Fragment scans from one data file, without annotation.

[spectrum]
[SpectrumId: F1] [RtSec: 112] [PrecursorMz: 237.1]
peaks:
51.9=0.099
55.9=0.202
61.0=0.500
71.9=0.137
72.9=0.164
79.0=0.120
90.9=0.524
92.2=0.092
105.9=0.189
117.9=0.467
118.9=1.000
122.7=0.107
133.9=0.163
135.9=0.424
136.9=0.212
152.0=0.242
153.9=0.140
177.0=0.122
189.0=0.112
221.1=0.133
237.1=0.412

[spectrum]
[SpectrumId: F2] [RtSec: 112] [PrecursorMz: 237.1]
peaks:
54.7=0.077
55.9=0.200
57.5=0.090
61.0=0.792
64.3=0.091
72.9=0.511
79.0=0.188
87.9=0.101
90.9=0.671
103.4=0.098
113.8=0.098
118.9=1.000
136.9=0.500
159.9=0.086
172.8=0.100

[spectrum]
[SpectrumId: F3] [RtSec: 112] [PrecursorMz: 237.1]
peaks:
55.9=0.036
61.0=0.036
62.0=0.042
64.8=0.026
67.1=0.026
75.9=0.023
79.0=0.023
83.7=0.028
90.9=0.094
105.9=0.097
117.9=0.097
118.9=0.039
121.0=0.026
124.0=0.025
133.9=0.060
135.9=0.096
137.2=0.028
152.0=0.148
153.9=0.038
165.9=0.031
185.6=0.031
195.9=0.173
213.9=0.036
214.0=0.036
218.4=0.050
237.1=1.000

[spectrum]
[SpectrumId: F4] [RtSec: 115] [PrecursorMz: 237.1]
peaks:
55.9=0.401
56.2=0.081
58.8=0.081
59.7=0.093
61.0=0.716
69.2=0.088
72.9=0.412
76.3=0.099
79.0=0.370
87.9=0.143
90.9=0.493
105.9=0.119
118.9=1.000
127.6=0.101
136.9=0.445
146.5=0.076
206.6=0.078
221.1=0.136

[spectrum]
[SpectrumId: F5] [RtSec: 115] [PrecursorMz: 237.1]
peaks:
55.9=0.143
61.0=0.198
62.0=0.122
83.7=0.090
90.9=0.153
105.9=0.360
108.1=0.101
111.6=0.073
117.9=0.208
118.9=0.106
132.2=0.084
133.9=0.125
135.9=0.409
136.4=0.087
136.9=0.096
151.5=0.095
152.0=0.180
153.9=0.145
165.9=0.126
169.6=0.084
195.9=0.684
213.9=0.122
218.4=0.183
237.1=1.000

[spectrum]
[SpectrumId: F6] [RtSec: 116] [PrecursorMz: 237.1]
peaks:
55.9=0.123
61.0=0.411
69.9=0.100
70.3=0.100
71.9=0.119
72.9=0.156
76.6=0.102
79.0=0.157
87.9=0.134
90.9=0.582
105.9=0.405
117.9=0.129
118.9=1.000
135.9=0.432
136.9=0.236
152.0=0.215
153.9=0.120
160.9=0.108
177.5=0.128
221.1=0.177

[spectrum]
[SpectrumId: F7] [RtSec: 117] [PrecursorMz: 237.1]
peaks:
55.9=0.122
61.0=0.241
62.0=0.151
71.9=0.171
72.9=0.168
78.7=0.101
90.9=0.422
102.9=0.167
105.9=0.546
117.9=0.181
118.9=0.202
128.0=0.125
133.9=0.140
135.9=0.489
152.0=0.616
153.9=0.139
165.9=0.182
183.9=0.112
195.9=0.865
213.9=0.136
214.0=0.133
218.4=0.263
237.1=1.000

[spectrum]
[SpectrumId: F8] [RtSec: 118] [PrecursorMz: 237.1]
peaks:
55.9=0.460
61.0=0.497
64.1=0.114
65.8=0.109
71.9=0.271
72.9=0.201
79.0=0.207
80.1=0.135
86.8=0.123
87.9=0.181
90.9=0.782
92.4=0.107
95.2=0.127
97.6=0.110
99.1=0.140
105.9=0.623
117.9=0.293
118.9=1.000
135.9=0.596
136.9=0.262
152.0=0.465
165.9=0.234
166.7=0.122
192.6=0.140
221.1=0.198

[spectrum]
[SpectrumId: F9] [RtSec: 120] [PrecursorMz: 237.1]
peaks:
52.7=0.118
55.9=0.240
57.3=0.104
61.0=0.443
61.3=0.115
71.9=0.172
79.0=0.149
80.6=0.116
84.2=0.125
90.9=0.828
105.9=0.548
117.9=0.139
118.9=1.000
133.9=0.196
135.9=0.247
136.9=0.595
152.0=0.272
213.9=0.145
221.1=0.157
237.1=0.432

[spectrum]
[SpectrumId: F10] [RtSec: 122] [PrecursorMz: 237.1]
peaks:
50.5=0.047
55.9=0.118
61.0=0.108
68.5=0.045
71.9=0.057
72.9=0.065
77.8=0.056
78.9=0.055
90.9=0.100
102.7=0.052
105.9=0.204
117.9=0.080
118.9=0.211
133.9=0.067
135.9=0.263
152.0=0.275
153.9=0.088
165.9=0.073
195.9=0.326
213.9=0.121
214.0=0.062
218.4=0.154
219.1=0.050
237.1=1.000

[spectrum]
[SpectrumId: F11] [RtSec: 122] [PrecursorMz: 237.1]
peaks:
55.9=0.259
61.0=0.324
61.6=0.130
68.6=0.118
72.9=0.131
79.0=0.149
80.8=0.162
87.9=0.171
90.9=0.616
102.9=0.156
105.9=0.559
117.9=0.243
118.9=1.000
135.9=0.521
136.9=0.227
152.0=0.252
153.9=0.166
183.9=0.196
213.9=0.191
221.1=0.193
237.1=0.538

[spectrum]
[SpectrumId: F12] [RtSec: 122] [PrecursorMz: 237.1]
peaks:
55.9=0.468
61.0=0.785
72.9=0.496
73.6=0.119
78.3=0.094
79.0=0.188
80.3=0.097
87.9=0.169
90.3=0.095
90.9=0.622
105.9=0.132
118.9=1.000
136.9=0.413
178.8=0.099
221.1=0.209

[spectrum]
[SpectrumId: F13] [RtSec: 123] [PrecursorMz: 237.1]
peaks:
55.9=0.129
61.0=0.364
62.0=0.131
67.2=0.091
72.9=0.112
88.0=0.081
90.9=0.185
91.5=0.092
105.9=0.474
117.9=0.325
133.9=0.159
135.9=0.522
152.0=0.422
153.9=0.130
165.9=0.159
195.9=0.854
213.9=0.100
214.0=0.121
218.4=0.249
218.4=0.139
237.1=1.000

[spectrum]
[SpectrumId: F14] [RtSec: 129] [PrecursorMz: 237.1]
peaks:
55.1=0.090
55.9=0.477
60.2=0.102
61.0=0.691
69.8=0.112
71.9=0.128
72.9=0.487
79.0=0.245
79.1=0.115
87.9=0.179
90.9=0.528
99.8=0.120
104.8=0.103
105.9=0.175
109.0=0.098
118.9=1.000
136.8=0.121
136.9=0.565
203.7=0.104
221.1=0.147

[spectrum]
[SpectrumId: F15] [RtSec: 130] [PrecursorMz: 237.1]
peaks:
52.0=0.112
60.2=0.116
60.4=0.111
61.0=0.118
62.7=0.098
72.9=0.097
76.6=0.101
78.7=0.098
80.7=0.102
90.9=0.211
105.1=0.117
105.9=0.456
117.9=0.202
132.9=0.111
133.9=0.437
135.9=0.423
152.0=0.629
153.5=0.120
153.9=0.115
156.8=0.109
165.9=0.127
195.9=0.741
213.9=0.120
214.0=0.128
218.4=0.231
218.4=0.122
219.1=0.142
237.1=1.000

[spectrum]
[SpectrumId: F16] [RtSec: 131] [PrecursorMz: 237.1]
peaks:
55.9=0.469
61.0=0.599
65.4=0.138
72.9=0.153
79.0=0.219
87.9=0.202
90.9=0.624
105.9=0.599
117.9=0.602
118.9=1.000
133.9=0.341
135.9=0.318
136.9=0.327
144.2=0.198
152.0=0.352
165.9=0.289

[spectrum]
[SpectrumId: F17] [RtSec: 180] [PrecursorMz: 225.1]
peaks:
51.5=0.108
69.7=0.132
75.9=0.107
87.7=0.131
88.2=0.116
92.6=0.116
109.5=0.102
119.0=0.126
133.4=0.121
137.0=0.721
154.9=0.116
155.0=0.271
165.0=1.000
189.9=0.115
221.1=0.129
221.5=0.113

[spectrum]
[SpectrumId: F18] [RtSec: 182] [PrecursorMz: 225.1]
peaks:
50.5=0.067
53.8=0.063
58.3=0.067
83.1=0.076
103.0=0.074
137.0=0.364
145.0=0.085
165.0=1.000
183.9=0.086
205.3=0.075

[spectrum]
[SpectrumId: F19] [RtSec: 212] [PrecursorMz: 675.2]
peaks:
51.9=0.799
55.2=0.931
55.4=0.847
75.6=0.910
89.1=0.887
178.6=0.917
576.8=1.000
605.0=0.921

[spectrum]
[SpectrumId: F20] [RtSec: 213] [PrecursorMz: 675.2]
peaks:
61.5=0.507
65.9=0.571
66.5=0.523
87.1=0.621
93.0=0.536
109.2=0.564
221.1=0.750
411.1=0.706
529.2=1.000
599.0=0.645

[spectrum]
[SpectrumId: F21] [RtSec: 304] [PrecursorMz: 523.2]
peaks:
58.8=0.711
86.8=0.749
96.4=0.771
106.6=0.734
141.1=0.701
174.7=0.865
221.1=1.000
233.2=0.756

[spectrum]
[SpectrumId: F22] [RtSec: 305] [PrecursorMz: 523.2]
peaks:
53.0=0.076
53.3=0.064
61.0=0.068
88.4=0.074
189.1=1.000
221.1=0.109
364.2=0.079
381.3=0.067

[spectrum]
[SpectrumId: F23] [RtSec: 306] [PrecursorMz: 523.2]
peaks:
64.6=0.029
67.3=0.030
83.5=0.030
135.0=0.030
157.7=0.033
189.1=1.000
308.0=0.035
422.8=0.034

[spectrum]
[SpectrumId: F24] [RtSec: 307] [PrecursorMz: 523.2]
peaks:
50.7=0.873
57.0=0.983
68.2=0.859
90.9=0.745
92.4=0.795
114.4=0.819
135.5=1.000
153.2=0.938
166.9=0.907
248.9=0.977
329.0=0.920
376.9=0.921

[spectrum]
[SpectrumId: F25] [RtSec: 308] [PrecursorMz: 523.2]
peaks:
61.0=0.084
67.2=0.091
128.9=0.094
152.8=0.095
189.1=1.000
190.5=0.109
215.1=0.262
215.1=0.480
296.1=0.141
304.3=0.098
377.1=0.112

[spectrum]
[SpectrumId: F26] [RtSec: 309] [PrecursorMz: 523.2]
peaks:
60.2=0.396
63.1=0.385
64.9=0.452
80.0=0.458
98.9=0.495
189.1=1.000
217.9=0.477
316.1=0.571
334.1=0.471
401.0=0.530

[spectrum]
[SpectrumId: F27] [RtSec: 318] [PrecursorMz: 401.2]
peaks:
165.1=0.019
206.1=0.190
215.9=0.018
357.2=0.021
373.2=0.067
383.2=0.037
401.2=1.000

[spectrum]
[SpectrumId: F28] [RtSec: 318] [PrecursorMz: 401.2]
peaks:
165.1=0.028
203.1=0.048
206.1=1.000
373.2=0.112
383.2=0.037
401.2=0.591

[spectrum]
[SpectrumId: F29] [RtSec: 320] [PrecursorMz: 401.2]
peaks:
50.3=0.024
55.9=0.023
102.8=0.026
120.0=0.037
139.7=0.026
140.1=0.026
147.0=0.027
203.1=0.031
206.1=1.000
221.1=0.031
352.8=0.032
356.4=0.027
364.1=0.026

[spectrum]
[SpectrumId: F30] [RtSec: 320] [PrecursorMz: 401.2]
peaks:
100.3=0.011
203.1=0.007
206.1=0.195
315.1=0.005
357.2=0.020
369.2=0.007
373.2=0.073
383.2=0.038
401.0=0.005
401.2=1.000
401.3=0.010

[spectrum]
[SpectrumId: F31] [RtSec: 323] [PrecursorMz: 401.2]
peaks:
100.3=0.011
203.1=0.007
206.1=0.191
215.9=0.005
315.1=0.006
357.2=0.020
373.2=0.069
383.2=0.034
401.0=0.005
401.2=1.000
401.3=0.010

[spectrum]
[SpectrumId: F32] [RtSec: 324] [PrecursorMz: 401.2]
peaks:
63.8=0.045
77.3=0.052
79.2=0.050
135.0=0.067
168.4=0.052
184.7=0.050
206.1=1.000
221.1=0.076

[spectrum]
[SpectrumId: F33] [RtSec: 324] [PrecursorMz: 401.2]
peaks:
203.1=0.009
206.1=0.193
215.9=0.005
315.1=0.005
357.2=0.017
369.2=0.006
373.2=0.070
383.2=0.036
401.1=0.008
401.2=1.000
401.4=0.005

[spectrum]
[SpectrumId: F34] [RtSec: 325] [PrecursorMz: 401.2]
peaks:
203.1=0.007
206.1=0.173
215.9=0.005
357.2=0.018
369.2=0.007
373.2=0.069
383.2=0.032
401.1=0.007
401.2=1.000
401.3=0.007

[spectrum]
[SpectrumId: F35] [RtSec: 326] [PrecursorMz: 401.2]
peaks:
203.1=0.045
206.1=1.000
373.2=0.101
383.2=0.050
401.2=0.561

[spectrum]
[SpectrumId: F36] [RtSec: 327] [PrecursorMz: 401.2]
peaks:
206.1=0.182
215.9=0.011
357.2=0.016
373.2=0.065
383.2=0.039
401.1=0.008
401.2=1.000

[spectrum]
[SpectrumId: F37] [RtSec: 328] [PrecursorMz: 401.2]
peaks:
206.1=0.157
215.9=0.016
357.2=0.014
373.2=0.061
383.2=0.028
401.2=1.000

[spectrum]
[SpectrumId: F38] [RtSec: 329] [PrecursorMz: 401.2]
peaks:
203.1=0.025
206.1=0.031
206.1=1.000
221.1=0.022
373.2=0.113
383.2=0.039
388.7=0.020
401.2=0.524

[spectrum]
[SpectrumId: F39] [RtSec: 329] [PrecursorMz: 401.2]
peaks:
206.1=0.147
215.9=0.023
357.2=0.016
373.2=0.058
383.2=0.025
401.2=1.000

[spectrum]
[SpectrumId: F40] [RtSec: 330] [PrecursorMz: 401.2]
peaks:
68.1=0.023
113.1=0.028
143.7=0.030
143.7=0.027
203.1=0.039
206.1=1.000
221.1=0.028
314.6=0.027
373.2=0.114
383.2=0.059
401.2=0.479

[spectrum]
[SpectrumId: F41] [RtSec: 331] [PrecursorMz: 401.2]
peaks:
50.6=0.641
65.2=0.576
66.2=0.585
79.7=0.707
89.8=0.652
141.7=0.664
145.6=0.687
191.6=0.768
206.1=1.000
250.1=0.808
291.4=0.839
303.2=0.613
316.2=0.625

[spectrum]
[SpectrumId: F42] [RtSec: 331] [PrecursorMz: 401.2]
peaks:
57.1=0.007
72.0=0.006
84.9=0.006
206.1=0.161
215.9=0.011
215.9=0.035
256.0=0.007
340.8=0.007
373.2=0.055
383.2=0.031
396.9=0.007
401.2=1.000

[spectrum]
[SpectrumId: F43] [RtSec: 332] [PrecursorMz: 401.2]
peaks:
88.1=0.042
106.8=0.035
141.7=0.040
167.2=0.040
190.8=0.046
206.1=0.063
206.1=1.000
221.1=0.072
290.8=0.040
373.2=0.046
383.2=0.046
401.2=0.604

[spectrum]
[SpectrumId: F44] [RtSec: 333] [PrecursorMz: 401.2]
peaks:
57.5=0.962
61.6=0.830
65.2=0.933
67.3=0.745
71.0=0.760
102.1=0.814
102.8=0.912
110.9=0.838
124.3=0.833
124.5=0.937
206.1=0.887
221.1=0.983
333.1=1.000

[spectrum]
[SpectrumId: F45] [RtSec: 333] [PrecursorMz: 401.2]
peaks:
51.1=0.013
53.2=0.014
73.4=0.013
122.8=0.013
124.0=0.012
126.0=0.013
206.1=0.180
212.3=0.014
215.9=0.061
216.0=0.024
304.3=0.014
373.2=0.056
401.2=1.000

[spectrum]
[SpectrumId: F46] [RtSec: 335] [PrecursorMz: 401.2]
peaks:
62.2=0.015
63.5=0.013
82.7=0.017
114.5=0.015
130.4=0.014
162.8=0.015
206.1=0.178
215.9=0.108
283.5=0.015
357.2=0.015
373.2=0.030
381.4=0.014
401.2=1.000

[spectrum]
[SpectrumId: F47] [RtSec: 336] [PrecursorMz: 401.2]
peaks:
50.0=0.065
54.7=0.068
56.2=0.079
80.4=0.077
83.1=0.069
92.8=0.076
168.2=0.078
206.1=1.000
221.1=0.084
230.7=0.078
273.3=0.080
309.2=0.093
401.2=0.432

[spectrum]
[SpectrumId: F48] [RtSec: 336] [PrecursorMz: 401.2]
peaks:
52.2=0.732
52.4=0.740
56.5=0.721
63.3=0.728
77.7=0.723
83.2=1.000
132.1=0.945
145.5=0.786
163.6=0.743
179.2=0.745

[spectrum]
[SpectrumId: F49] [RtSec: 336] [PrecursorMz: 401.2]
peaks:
142.7=0.021
161.3=0.022
177.3=0.020
206.1=0.177
215.9=0.139
218.8=0.025
222.6=0.021
333.4=0.023
373.2=0.049
401.2=1.000

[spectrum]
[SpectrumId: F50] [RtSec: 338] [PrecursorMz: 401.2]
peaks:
58.5=0.024
77.7=0.024
83.3=0.023
93.9=0.025
142.3=0.024
206.1=0.144
215.9=0.108
242.2=0.029
267.5=0.025
304.2=0.028
373.2=0.048
401.2=1.000

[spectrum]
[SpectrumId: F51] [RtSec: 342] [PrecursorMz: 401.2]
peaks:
53.7=0.050
75.2=0.060
91.2=0.060
206.1=0.147
215.9=0.462
292.8=0.068
373.2=0.082
401.2=1.000
